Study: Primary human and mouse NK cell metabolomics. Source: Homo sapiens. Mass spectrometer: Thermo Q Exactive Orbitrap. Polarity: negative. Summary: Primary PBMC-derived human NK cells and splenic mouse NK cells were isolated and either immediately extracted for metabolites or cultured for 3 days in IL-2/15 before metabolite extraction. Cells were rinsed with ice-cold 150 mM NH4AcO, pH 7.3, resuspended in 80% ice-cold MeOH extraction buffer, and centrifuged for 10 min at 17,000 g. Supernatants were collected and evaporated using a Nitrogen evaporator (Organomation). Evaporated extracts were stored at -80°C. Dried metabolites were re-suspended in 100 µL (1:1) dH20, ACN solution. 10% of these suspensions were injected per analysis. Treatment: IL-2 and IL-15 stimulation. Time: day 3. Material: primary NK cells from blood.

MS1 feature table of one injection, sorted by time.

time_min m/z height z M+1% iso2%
4.83 379.975 2.5e4 - - -
4.83 335.070 2.5e4 - - -
4.83 315.048 2.3e4 - - -
4.83 99.018 1.8e4 - - -
4.83 247.992 1.5e4 - - -
4.83 127.995 1.4e4 - - -
4.83 361.965 1.3e4 - - -
4.89 452.064 6.1e4 1 19 -
4.89 226.995 4.3e4 - - -
4.89 474.045 1.9e4 - - -
4.89 303.025 1.7e4 - - -
4.89 279.073 1.6e4 - - -
4.89 506.118 1.5e4 - - -
4.89 132.980 1.4e4 - - -
4.89 361.061 1.1e4 - - -
4.95 232.019 3.8e4 - - -
4.95 102.062 3.1e4 - - -
4.95 317.005 1.9e4 - - -
4.95 560.966 1.3e4 - - -
5.00 254.014 1.1e5 - - -
5.00 373.149 7.4e4 1 16 -
5.00 279.046 5.2e4 - - -
5.00 168.013 4.1e4 - - -
5.00 310.095 3.8e4 - - -
5.00 301.028 2.9e4 - - -
5.00 556.995 1.3e4 - - -
5.00 417.319 1.0e4 - - -
5.05 270.100 2.0e5 - - -
5.05 354.105 1.7e5 - - -
5.05 364.035 8.9e4 - - -
5.05 641.168 8.5e4 1 31 -
5.05 515.058 6.1e4 - - -
5.05 505.129 6.1e4 - - -
5.05 183.991 4.9e4 - - -
5.05 295.023 4.0e4 - - -
5.05 732.130 3.9e4 - - -
5.05 236.003 3.7e4 - - -
5.05 234.993 3.7e4 - - -
5.05 376.086 3.1e4 - - -
5.05 342.041 2.7e4 - - -
5.05 100.002 1.5e4 - - -
5.05 299.258 1.2e4 - - -
5.05 125.023 1.1e4 - - -
5.10 581.105 2.1e5 1 16 -
5.10 424.065 2.0e5 - - -
5.10 116.049 1.9e5 - - -
5.10 82.028 1.9e5 - - -
5.10 295.032 1.8e5 - - -
5.10 429.146 1.4e5 - - -
5.10 490.145 1.3e5 1 17 -
5.10 181.035 1.0e5 - - -
5.10 559.111 1.0e5 - - -
5.10 142.064 5.9e4 - - -
5.10 84.044 5.9e4 - - -
5.10 209.948 5.6e4 - - -
5.10 327.995 5.2e4 - - -
5.10 159.091 4.7e4 - - -
5.10 656.151 4.4e4 - - -
5.10 405.971 4.0e4 - - -
5.10 319.076 4.0e4 - - -
5.10 349.123 3.3e4 - - -
5.10 114.935 3.1e4 - - -
5.10 204.078 3.1e4 - - -
5.10 240.086 2.9e4 - - -
5.10 309.984 2.9e4 - - -
5.10 716.214 2.9e4 - - -
5.10 387.962 2.4e4 - - -
5.10 250.143 2.1e4 - - -
5.10 550.207 2.0e4 - - -
5.16 225.063 1.3e5 - - -
5.16 273.075 1.2e5 - - -
5.16 199.071 1.0e5 - - -
5.16 414.168 9.1e4 - - -
5.16 116.034 8.6e4 - - -
5.16 74.023 4.2e4 - - -
5.16 155.081 3.3e4 - - -
5.16 96.007 2.9e4 - - -
5.16 167.052 2.8e4 - - -
5.16 141.065 2.0e4 - - -
5.16 110.938 2.0e4 - - -
5.16 208.096 2.0e4 - - -
5.16 170.044 1.7e4 - - -
5.16 166.063 1.2e4 - - -
5.16 88.047 8.8e3 - - -
5.21 226.001 7.1e4 - - -
5.21 96.983 1.1e4 - - -
5.27 137.034 1.3e5 - - -
5.27 148.006 6.4e4 - - -
5.27 235.071 4.9e4 - - -
5.27 102.018 4.7e4 - - -
5.27 182.055 3.8e4 - - -
5.27 242.077 3.2e4 - - -
5.27 292.890 1.2e4 - - -
5.32 215.066 3.5e4 - - -
5.32 316.149 2.5e4 - - -
5.32 155.044 2.4e4 - - -
5.32 180.051 1.8e4 - - -
5.32 140.034 1.5e4 - - -
5.32 222.913 1.4e4 - - -
5.32 140.964 1.3e4 - - -
